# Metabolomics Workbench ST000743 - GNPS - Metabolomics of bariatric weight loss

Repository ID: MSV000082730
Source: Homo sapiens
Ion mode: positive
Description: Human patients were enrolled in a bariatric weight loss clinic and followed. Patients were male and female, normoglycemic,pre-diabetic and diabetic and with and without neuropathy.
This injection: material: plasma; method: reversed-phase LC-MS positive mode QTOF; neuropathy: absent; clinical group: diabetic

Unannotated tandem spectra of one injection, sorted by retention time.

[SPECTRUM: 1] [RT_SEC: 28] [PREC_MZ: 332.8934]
{136.940, 100}
{234.918, 89}
{332.896, 39}
$$$$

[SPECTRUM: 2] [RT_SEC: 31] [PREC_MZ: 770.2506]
{384.078, 13}
{425.136, 100}
{426.136, 5}
{770.253, 17}
$$$$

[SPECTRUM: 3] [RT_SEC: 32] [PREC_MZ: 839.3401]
{425.137, 47}
{453.168, 100}
{839.343, 14}
$$$$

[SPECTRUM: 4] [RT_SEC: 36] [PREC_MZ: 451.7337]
{341.277, 89}
{353.063, 68}
{354.089, 90}
{381.285, 70}
{388.302, 47}
{415.279, 73}
{416.291, 49}
{416.316, 98}
{433.328, 100}
{435.163, 100}
$$$$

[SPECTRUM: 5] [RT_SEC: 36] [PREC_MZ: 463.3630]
{88.112, 16}
{349.230, 1}
{376.268, 2}
{403.189, 1}
{409.305, 1}
{409.323, 1}
{419.360, 2}
{431.228, 1}
{445.337, 7}
{463.363, 100}
$$$$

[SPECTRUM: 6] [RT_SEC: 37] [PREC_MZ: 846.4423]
{119.085, 12}
{135.080, 4}
{281.139, 9}
{415.212, 100}
{432.238, 50}
{846.444, 22}
$$$$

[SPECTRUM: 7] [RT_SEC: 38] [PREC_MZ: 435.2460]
{119.085, 20}
{120.088, 20}
{121.092, 6}
{135.078, 8}
{136.083, 7}
{229.004, 6}
{284.146, 4}
{417.218, 4}
{418.222, 100}
{435.249, 24}
$$$$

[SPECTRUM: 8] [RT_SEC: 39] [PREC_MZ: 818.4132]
{119.085, 11}
{281.137, 6}
{387.184, 31}
{404.210, 13}
{415.212, 100}
{432.239, 56}
{818.416, 38}
$$$$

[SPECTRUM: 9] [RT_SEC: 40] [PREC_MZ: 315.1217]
{105.033, 13}
{149.058, 100}
{315.124, 10}
$$$$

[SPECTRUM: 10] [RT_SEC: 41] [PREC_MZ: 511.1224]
{96.921, 4}
{97.076, 28}
{437.197, 26}
{452.166, 4}
{453.169, 100}
{511.128, 58}
$$$$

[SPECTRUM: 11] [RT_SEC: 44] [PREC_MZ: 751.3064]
{337.106, 22}
{437.193, 100}
{453.169, 12}
{751.312, 22}
$$$$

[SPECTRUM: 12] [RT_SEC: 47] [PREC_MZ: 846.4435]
{119.086, 9}
{281.139, 7}
{415.213, 100}
{432.240, 29}
{846.447, 16}
$$$$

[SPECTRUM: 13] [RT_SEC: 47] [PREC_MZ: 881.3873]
{453.169, 26}
{467.185, 100}
{881.391, 25}
$$$$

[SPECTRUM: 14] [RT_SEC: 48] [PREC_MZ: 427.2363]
{59.062, 22}
{93.074, 1}
{224.169, 1}
{326.168, 1}
{363.328, 1}
{368.968, 1}
{391.311, 1}
{409.280, 1}
{409.317, 2}
{427.232, 100}
$$$$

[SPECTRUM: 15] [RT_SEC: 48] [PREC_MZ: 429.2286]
{105.073, 2}
{119.087, 21}
{133.099, 18}
{257.057, 3}
{313.118, 20}
{369.184, 29}
{383.323, 2}
{411.316, 3}
{412.261, 3}
{429.232, 100}
$$$$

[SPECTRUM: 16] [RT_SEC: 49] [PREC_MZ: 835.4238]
{287.145, 3}
{421.220, 100}
{437.192, 37}
{835.417, 79}
$$$$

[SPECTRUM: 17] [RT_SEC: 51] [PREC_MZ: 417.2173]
{119.086, 56}
{120.089, 38}
{121.092, 11}
{135.080, 8}
{136.084, 6}
{283.146, 4}
{344.135, 5}
{399.208, 3}
{400.199, 9}
{417.220, 100}
$$$$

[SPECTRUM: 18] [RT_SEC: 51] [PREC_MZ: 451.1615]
{175.013, 2}
{321.038, 2}
{331.131, 13}
{369.191, 2}
{377.096, 6}
{387.190, 5}
{395.103, 15}
{433.153, 4}
{434.178, 4}
{451.163, 100}
$$$$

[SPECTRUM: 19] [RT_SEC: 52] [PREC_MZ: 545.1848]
{88.111, 3}
{425.152, 4}
{489.122, 100}
{545.184, 90}
$$$$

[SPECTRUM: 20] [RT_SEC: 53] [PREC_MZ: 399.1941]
{119.085, 13}
{133.063, 4}
{227.048, 7}
{228.230, 4}
{287.071, 14}
{317.118, 19}
{338.970, 6}
{343.129, 88}
{381.313, 6}
{399.195, 100}
$$$$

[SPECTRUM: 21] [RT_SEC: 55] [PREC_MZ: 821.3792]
{407.183, 84}
{437.194, 100}
{453.167, 37}
{479.243, 4}
{821.387, 59}
$$$$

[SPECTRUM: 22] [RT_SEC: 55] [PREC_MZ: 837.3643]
{423.157, 62}
{437.188, 4}
{438.198, 3}
{453.167, 100}
{495.218, 11}
{837.365, 33}
$$$$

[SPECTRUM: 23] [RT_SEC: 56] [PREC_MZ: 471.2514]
{59.063, 38}
{281.249, 22}
{390.351, 34}
{411.177, 32}
{418.342, 82}
{435.347, 22}
{436.353, 56}
{453.343, 36}
{454.354, 79}
{471.253, 100}
$$$$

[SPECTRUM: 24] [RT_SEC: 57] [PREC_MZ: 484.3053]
{88.113, 34}
{389.343, 8}
{395.332, 3}
{403.359, 24}
{405.360, 2}
{413.343, 24}
{431.352, 48}
{449.363, 35}
{467.373, 40}
{484.308, 100}
$$$$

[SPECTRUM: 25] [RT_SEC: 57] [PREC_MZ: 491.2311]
{59.063, 17}
{403.364, 3}
{409.169, 2}
{431.234, 3}
{432.216, 3}
{437.347, 5}
{455.352, 8}
{456.340, 2}
{473.369, 13}
{491.234, 100}
$$$$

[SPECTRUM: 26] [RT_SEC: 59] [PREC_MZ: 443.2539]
{59.063, 28}
{119.087, 3}
{147.117, 1}
{389.341, 15}
{398.234, 3}
{407.352, 8}
{407.375, 1}
{425.364, 2}
{425.380, 2}
{443.255, 100}
$$$$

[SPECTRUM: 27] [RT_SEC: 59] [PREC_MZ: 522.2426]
{105.070, 14}
{260.990, 6}
{265.110, 8}
{337.027, 10}
{385.164, 13}
{393.087, 41}
{449.151, 100}
{479.211, 6}
{505.225, 81}
{522.249, 59}
$$$$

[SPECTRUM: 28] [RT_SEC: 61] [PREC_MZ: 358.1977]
{59.063, 8}
{256.966, 51}
{274.977, 4}
{281.249, 6}
{309.203, 6}
{309.245, 11}
{313.141, 8}
{323.264, 9}
{341.097, 100}
{341.261, 12}
$$$$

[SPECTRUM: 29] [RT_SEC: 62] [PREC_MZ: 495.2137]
{104.109, 1}
{184.074, 10}
{185.076, 4}
{435.157, 4}
{437.375, 1}
{459.385, 1}
{477.227, 1}
{477.319, 2}
{477.395, 1}
{495.215, 100}
$$$$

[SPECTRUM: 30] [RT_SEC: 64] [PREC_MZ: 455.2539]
{59.063, 30}
{384.335, 2}
{402.322, 1}
{409.338, 1}
{419.331, 1}
{419.358, 1}
{420.320, 1}
{437.340, 2}
{437.364, 1}
{455.253, 100}
$$$$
